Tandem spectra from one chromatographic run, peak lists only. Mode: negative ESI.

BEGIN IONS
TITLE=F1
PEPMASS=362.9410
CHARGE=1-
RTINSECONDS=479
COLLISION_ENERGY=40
130.983 101
158.978 222
171.102 199
195.138 106
226.966 93
277.217 368
294.215 61
295.228 999
317.210 219
END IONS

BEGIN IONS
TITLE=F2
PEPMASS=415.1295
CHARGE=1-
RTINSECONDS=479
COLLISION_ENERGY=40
94.997 22
167.088 41
185.078 365
192.049 23
278.918 44
300.966 53
301.007 133
405.282 32
415.129 999
END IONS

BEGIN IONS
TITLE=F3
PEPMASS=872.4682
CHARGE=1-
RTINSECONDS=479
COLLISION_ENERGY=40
112.985 188
122.021 77
164.057 88
191.778 85
214.995 999
301.008 122
688.856 106
END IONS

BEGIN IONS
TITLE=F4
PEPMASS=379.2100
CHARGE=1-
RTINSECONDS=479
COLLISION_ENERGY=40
118.965 54
146.960 466
174.955 999
214.189 69
242.943 252
265.147 60
END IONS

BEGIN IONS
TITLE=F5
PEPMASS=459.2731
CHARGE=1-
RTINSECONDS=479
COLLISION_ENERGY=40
58.090 85
73.969 80
96.960 401
135.045 165
200.865 91
214.103 97
214.138 218
214.181 582
214.215 205
214.245 86
221.759 207
265.148 988
300.977 116
323.111 338
391.285 559
399.223 238
418.989 94
439.021 103
459.272 999
END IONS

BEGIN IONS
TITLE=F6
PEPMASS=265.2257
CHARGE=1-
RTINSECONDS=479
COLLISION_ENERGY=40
96.959 999
END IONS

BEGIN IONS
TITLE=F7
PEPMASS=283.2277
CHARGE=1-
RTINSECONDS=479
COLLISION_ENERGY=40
116.995 25
128.997 39
166.993 54
184.929 23
194.989 38
202.995 32
214.993 49
216.992 84
223.002 35
235.002 36
242.990 58
254.988 43
262.996 69
265.221 62
268.040 35
279.350 22
283.228 999
END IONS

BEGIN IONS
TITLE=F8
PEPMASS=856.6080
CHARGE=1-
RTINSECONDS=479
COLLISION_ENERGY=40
65.901 341
221.757 864
228.092 549
240.765 393
300.978 999
301.030 748
409.065 401
453.900 430
538.252 416
552.925 384
END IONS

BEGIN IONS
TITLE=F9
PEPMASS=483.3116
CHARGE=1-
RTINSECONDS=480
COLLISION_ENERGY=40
81.033 237
123.044 942
213.984 58
214.020 55
359.259 64
483.312 999
END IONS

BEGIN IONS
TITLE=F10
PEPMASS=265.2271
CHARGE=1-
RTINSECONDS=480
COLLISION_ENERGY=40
96.959 999
END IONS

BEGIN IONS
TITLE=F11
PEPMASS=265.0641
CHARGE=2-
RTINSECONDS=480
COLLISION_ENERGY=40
96.959 999
214.198 45
END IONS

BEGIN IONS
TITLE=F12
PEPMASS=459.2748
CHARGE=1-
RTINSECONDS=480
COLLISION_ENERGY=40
65.014 126
80.930 111
96.960 409
101.139 104
135.045 231
174.958 114
265.148 752
300.977 395
310.812 107
323.109 318
330.085 116
380.682 101
391.291 483
399.225 300
459.271 999
END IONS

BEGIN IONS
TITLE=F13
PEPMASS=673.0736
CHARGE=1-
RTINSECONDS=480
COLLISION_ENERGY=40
265.151 999
300.999 949
333.139 800
384.216 404
END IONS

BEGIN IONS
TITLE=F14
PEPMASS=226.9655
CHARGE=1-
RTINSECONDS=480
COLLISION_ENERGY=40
70.998 64
86.994 64
92.995 50
102.987 138
114.988 172
130.983 875
140.996 55
142.993 93
158.978 999
163.000 77
178.994 81
181.073 66
206.990 92
207.009 40
215.922 263
END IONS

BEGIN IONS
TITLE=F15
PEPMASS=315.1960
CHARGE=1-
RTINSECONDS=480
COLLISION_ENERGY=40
110.975 999
135.084 68
150.955 158
178.950 369
178.965 268
178.993 73
203.059 63
226.996 85
228.992 133
247.208 115
266.990 210
274.998 115
282.217 74
294.988 244
300.987 548
END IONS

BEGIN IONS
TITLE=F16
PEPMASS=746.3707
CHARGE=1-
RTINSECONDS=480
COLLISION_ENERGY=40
78.958 358
85.875 102
152.996 306
153.834 121
178.047 117
214.833 720
214.859 640
255.233 728
256.240 363
279.232 999
280.236 812
282.254 167
288.048 129
300.973 261
304.063 104
459.489 128
END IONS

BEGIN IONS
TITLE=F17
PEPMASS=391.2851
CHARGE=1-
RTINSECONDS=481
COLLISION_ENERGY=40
54.954 21
55.068 21
92.995 22
96.960 39
163.985 23
186.940 24
190.120 24
214.758 24
214.786 32
214.812 76
214.848 144
214.879 31
216.931 41
216.951 80
216.972 58
217.055 26
251.292 23
255.234 24
265.151 99
300.990 82
302.989 31
323.110 35
330.983 39
345.284 28
350.990 26
370.996 57
391.286 999
END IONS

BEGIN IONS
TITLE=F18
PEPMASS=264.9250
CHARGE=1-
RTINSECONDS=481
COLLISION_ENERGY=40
96.959 999
END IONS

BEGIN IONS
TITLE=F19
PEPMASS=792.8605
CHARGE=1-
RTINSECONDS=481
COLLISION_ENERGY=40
80.046 507
101.069 465
118.875 456
301.006 999
391.685 608
END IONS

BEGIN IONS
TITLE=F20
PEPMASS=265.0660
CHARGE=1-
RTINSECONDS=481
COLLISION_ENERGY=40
96.959 999
END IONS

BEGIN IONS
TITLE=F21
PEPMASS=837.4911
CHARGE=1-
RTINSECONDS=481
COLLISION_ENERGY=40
126.124 88
215.815 999
279.235 104
301.000 242
END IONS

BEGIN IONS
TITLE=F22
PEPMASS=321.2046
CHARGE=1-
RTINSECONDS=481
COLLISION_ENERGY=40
174.957 54
252.993 66
253.217 214
271.172 23
273.186 53
281.009 25
300.997 230
305.177 25
321.205 999
END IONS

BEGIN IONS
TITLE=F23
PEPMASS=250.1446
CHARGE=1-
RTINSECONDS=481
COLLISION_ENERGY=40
70.976 20
112.985 445
113.988 462
181.977 28
183.993 20
229.995 19
250.145 999
END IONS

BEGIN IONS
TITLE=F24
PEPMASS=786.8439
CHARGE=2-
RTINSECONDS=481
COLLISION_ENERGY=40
136.086 287
159.372 307
220.138 998
220.162 737
274.577 319
295.878 300
300.991 999
659.419 338
END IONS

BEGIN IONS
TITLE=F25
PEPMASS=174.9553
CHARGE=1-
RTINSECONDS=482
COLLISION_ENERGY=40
118.965 309
146.960 999
160.976 40
174.955 159
END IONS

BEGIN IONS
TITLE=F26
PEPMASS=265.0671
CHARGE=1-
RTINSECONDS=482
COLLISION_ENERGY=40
96.959 999
END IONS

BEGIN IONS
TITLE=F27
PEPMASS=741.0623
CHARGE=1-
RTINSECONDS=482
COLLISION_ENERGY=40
78.959 70
98.068 67
152.996 75
214.170 186
214.195 999
275.890 90
279.237 92
281.253 92
300.976 244
301.017 143
358.700 76
511.232 72
END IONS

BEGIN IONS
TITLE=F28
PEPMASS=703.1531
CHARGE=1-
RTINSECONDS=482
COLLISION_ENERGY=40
146.811 66
212.915 76
213.838 999
213.863 128
300.997 312
527.164 68
END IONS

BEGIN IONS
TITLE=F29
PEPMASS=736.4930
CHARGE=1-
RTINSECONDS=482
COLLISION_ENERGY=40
78.958 517
96.969 46
152.995 554
277.217 439
279.233 999
300.967 83
301.009 138
317.714 48
456.260 56
710.324 49
736.492 561
END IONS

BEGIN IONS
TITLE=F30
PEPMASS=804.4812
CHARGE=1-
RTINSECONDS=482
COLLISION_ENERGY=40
78.959 230
149.166 68
152.997 120
214.775 914
214.800 142
255.232 361
277.221 72
279.236 162
281.248 999
300.990 274
744.565 150
792.394 86
END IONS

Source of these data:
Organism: Triticum aestivum
Mass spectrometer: Thermo Q Exactive HF-X Orbitrap
Study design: Two high-quality wheat cultivars with different processing quality were compared by untargeted metabolomics of mature grains. The design compares cultivar ZM7698 with ZM22 (the control), with six replicates each, in positive and negative ionisation modes.
Run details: strain: Zhoumai 22; method: negative polarity, C18; extract: 80% methanol; material: grain; sample source: wheat grains
Study: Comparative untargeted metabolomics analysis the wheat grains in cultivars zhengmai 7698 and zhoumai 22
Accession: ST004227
